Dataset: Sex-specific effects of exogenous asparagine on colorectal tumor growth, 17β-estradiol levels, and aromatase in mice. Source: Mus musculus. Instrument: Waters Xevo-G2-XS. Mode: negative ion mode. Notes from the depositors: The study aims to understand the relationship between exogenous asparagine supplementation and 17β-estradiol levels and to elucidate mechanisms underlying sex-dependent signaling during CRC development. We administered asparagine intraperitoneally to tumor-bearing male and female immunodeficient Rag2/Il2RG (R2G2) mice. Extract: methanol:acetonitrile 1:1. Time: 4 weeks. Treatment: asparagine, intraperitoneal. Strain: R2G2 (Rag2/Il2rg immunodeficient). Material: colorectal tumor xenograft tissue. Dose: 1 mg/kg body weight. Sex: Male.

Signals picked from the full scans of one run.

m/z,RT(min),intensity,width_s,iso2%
411.980,4.81,1.2e3,7,-
163.023,4.82,1.1e3,2,-
308.096,4.82,4.0e3,3,5
304.068,4.82,2.7e3,4,-
286.976,4.82,2.5e3,3,-
105.017,4.84,1.9e3,3,-
199.036,4.84,1.6e3,3,-
255.229,4.84,1.5e3,6,-
179.053,4.86,2.3e3,2,-
148.042,4.86,1.2e3,4,-
181.068,4.86,2.2e3,6,-
331.232,4.86,1.6e3,1,-
134.045,4.86,1.1e3,2,-
219.098,4.87,2.3e3,3,-
218.020,4.87,1.7e3,9,-
278.039,4.87,1.2e3,3,-
278.043,4.88,1.3e3,8,-
198.015,4.89,2.6e3,6,-
128.957,4.89,1.9e3,6,-
267.071,4.89,1.5e3,4,-
267.074,4.90,1.6e3,5,-
491.945,4.90,1.4e3,5,-
463.951,4.90,1.1e3,7,-
561.927,4.90,1.1e3,7,-
505.960,4.90,4.6e3,4,-
393.971,4.90,1.7e3,5,-
310.007,4.91,2.8e3,5,-
240.950,4.91,7.2e3,5,-
407.983,4.91,6.0e3,5,-
324.911,4.91,3.0e3,6,-
520.865,4.91,1.2e3,4,-
839.825,4.91,1.1e3,5,-
436.904,4.92,1.2e4,4,32
506.885,4.92,7.1e3,6,-
688.803,4.92,5.1e3,5,-
882.761,4.92,5.1e3,4,78
221.980,4.92,3.9e3,7,-
701.912,4.92,2.7e3,4,63
422.888,4.92,2.2e3,5,-
507.961,4.92,1.9e3,4,-
650.866,4.92,1.7e3,4,-
605.933,4.92,1.6e3,5,-
552.891,4.92,1.4e3,4,-
686.805,4.92,9.5e3,5,-
632.857,4.92,6.9e3,4,43
842.827,4.92,5.5e3,3,58
310.931,4.92,5.2e3,7,-
730.834,4.92,4.5e3,4,51
603.937,4.92,3.6e3,4,-
980.737,4.92,3.0e3,4,104
940.798,4.92,2.7e3,4,80
492.869,4.92,2.5e3,7,-
966.719,4.92,1.8e3,4,96
799.886,4.92,1.7e3,4,-
409.983,4.92,1.7e3,2,-
926.786,4.92,1.6e3,4,71
606.861,4.92,1.6e3,6,-
339.927,4.92,1.5e3,5,-
618.843,4.92,1.5e3,5,48
356.938,4.92,1.5e3,4,-
312.929,4.92,1.3e3,8,-
576.815,4.92,1.3e3,7,-
741.849,4.92,1.3e3,6,-
748.847,4.92,1.2e3,4,-
1038.782,4.92,1.2e3,3,81
716.815,4.92,1.2e3,4,61
984.725,4.92,1.2e3,5,-
788.779,4.92,1.2e3,6,-
846.817,4.92,1.1e3,4,-
711.865,4.92,1.1e3,5,-
551.894,4.92,1.1e3,4,-
744.847,4.93,9.0e3,4,63
784.785,4.93,7.3e3,5,65
408.908,4.93,7.3e3,7,-
534.880,4.93,6.7e3,4,39
588.830,4.93,6.3e3,6,55
770.766,4.93,3.2e3,5,-
508.884,4.93,2.9e3,6,-
417.935,4.93,2.6e3,6,-
828.809,4.93,2.6e3,4,73
454.913,4.93,1.6e3,4,-
296.916,4.93,1.2e3,9,-
854.729,4.93,1.1e3,5,68
672.791,4.93,3.8e3,6,51
868.746,4.93,2.4e3,5,82
410.907,4.93,2.4e3,7,-
574.815,4.93,2.4e3,7,-
772.765,4.93,1.9e3,6,-
1080.706,4.93,1.9e3,4,-
515.912,4.93,1.7e3,5,-
690.802,4.93,1.6e3,5,-
886.755,4.93,1.5e3,4,-
242.947,4.93,1.5e3,5,-
613.884,4.93,1.1e3,5,-
604.861,4.94,3.3e3,5,-
437.910,4.94,1.2e3,2,-
394.892,4.95,2.2e3,8,-
490.855,4.95,1.7e3,9,-
392.877,4.97,2.2e3,9,-
294.902,4.97,1.3e3,9,-
596.525,4.99,1.2e3,4,-
596.520,4.99,1.4e3,5,-
345.248,5.00,1.7e3,5,-
248.971,5.02,2.4e3,2,-
331.232,5.02,1.7e3,4,-
134.046,5.02,1.2e3,5,-
217.002,5.07,2.0e3,8,-
173.055,5.10,4.9e3,3,-
255.229,5.17,1.3e3,15,-
615.344,5.17,2.2e3,4,10
236.858,5.20,1.5e3,13,-
304.031,5.21,4.5e3,3,-
228.170,5.22,1.8e3,6,-
248.971,5.23,3.4e3,6,-
165.038,5.24,9.3e3,8,2
255.229,5.29,1.2e3,3,-
136.030,5.31,1.2e3,5,-
216.999,5.32,1.4e3,8,-
255.229,5.35,1.3e3,4,-
396.970,5.39,5.5e3,7,-
358.991,5.39,3.9e3,4,-
314.967,5.39,3.2e3,7,-
440.994,5.39,2.5e3,4,-
672.966,5.39,2.4e3,5,-
628.961,5.39,2.0e3,5,-
567.004,5.39,1.9e3,4,-
194.986,5.39,1.5e3,5,-
537.013,5.39,1.0e4,3,-
509.020,5.39,1.0e4,5,-
560.975,5.39,7.6e3,5,-
642.977,5.39,6.5e3,4,-
715.034,5.39,6.2e3,3,-
619.017,5.39,6.1e3,3,-
696.983,5.39,4.1e3,4,-
724.980,5.39,4.1e3,4,-
495.003,5.39,4.0e3,5,-
701.020,5.39,3.3e3,3,-
522.996,5.39,2.8e3,3,-
682.968,5.39,2.6e3,5,-
546.960,5.39,2.1e3,5,-
903.004,5.39,2.1e3,3,-
926.963,5.39,2.1e3,3,-
604.999,5.39,2.0e3,3,-
112.984,5.39,1.3e3,6,-
666.938,5.39,1.3e3,6,-
658.969,5.39,1.3e3,5,-
912.946,5.39,1.3e3,4,-
687.000,5.39,1.2e3,3,-
860.997,5.39,1.1e3,2,-
668.965,5.39,1.1e3,3,-
263.011,5.40,1.1e4,5,-
738.997,5.40,8.0e3,4,-
478.973,5.40,4.7e3,6,-
820.999,5.40,4.6e3,3,-
276.989,5.40,4.1e3,4,-
412.999,5.40,3.8e3,5,-
680.956,5.40,3.6e3,5,-
778.983,5.40,2.5e3,3,-
806.983,5.40,2.3e3,3,-
844.960,5.40,2.2e3,4,-
797.038,5.40,2.0e3,3,-
754.970,5.40,1.6e3,4,-
748.940,5.40,1.6e3,5,-
764.972,5.40,1.5e3,5,-
649.004,5.40,1.5e3,4,-
1008.966,5.40,1.3e3,3,-
830.945,5.40,1.3e3,4,-
783.020,5.40,1.3e3,3,-
884.954,5.40,1.1e3,4,-
821.997,5.40,1.1e3,3,-
614.982,5.40,5.8e3,5,-
330.997,5.40,4.2e3,7,-
591.020,5.40,3.7e3,3,-
762.956,5.40,2.8e3,4,-
484.999,5.40,1.8e3,4,-
402.997,5.40,1.5e3,7,-
710.966,5.40,1.4e3,4,-
586.970,5.40,1.2e3,3,-
532.979,5.41,5.0e3,6,-
248.994,5.41,2.4e3,5,-
802.944,5.41,1.1e3,4,44
464.956,5.41,1.1e3,7,-
328.982,5.41,1.2e4,7,-
600.965,5.41,2.6e3,6,-
181.007,5.41,2.0e3,8,-
99.005,5.41,1.5e3,8,-
561.974,5.41,1.1e3,5,-
598.951,5.42,2.7e3,6,-
720.945,5.42,1.2e3,6,-
442.989,5.42,1.2e3,7,-
561.981,5.42,1.1e3,5,-
630.955,5.42,1.3e3,6,-
247.980,5.42,1.1e3,2,-
232.964,5.43,2.5e3,9,-
518.965,5.43,2.0e3,7,-
516.944,5.43,1.7e3,6,-
450.978,5.43,4.1e3,7,-
325.011,5.43,1.4e3,3,-
638.944,5.43,1.4e3,6,-
434.947,5.44,1.9e3,8,-
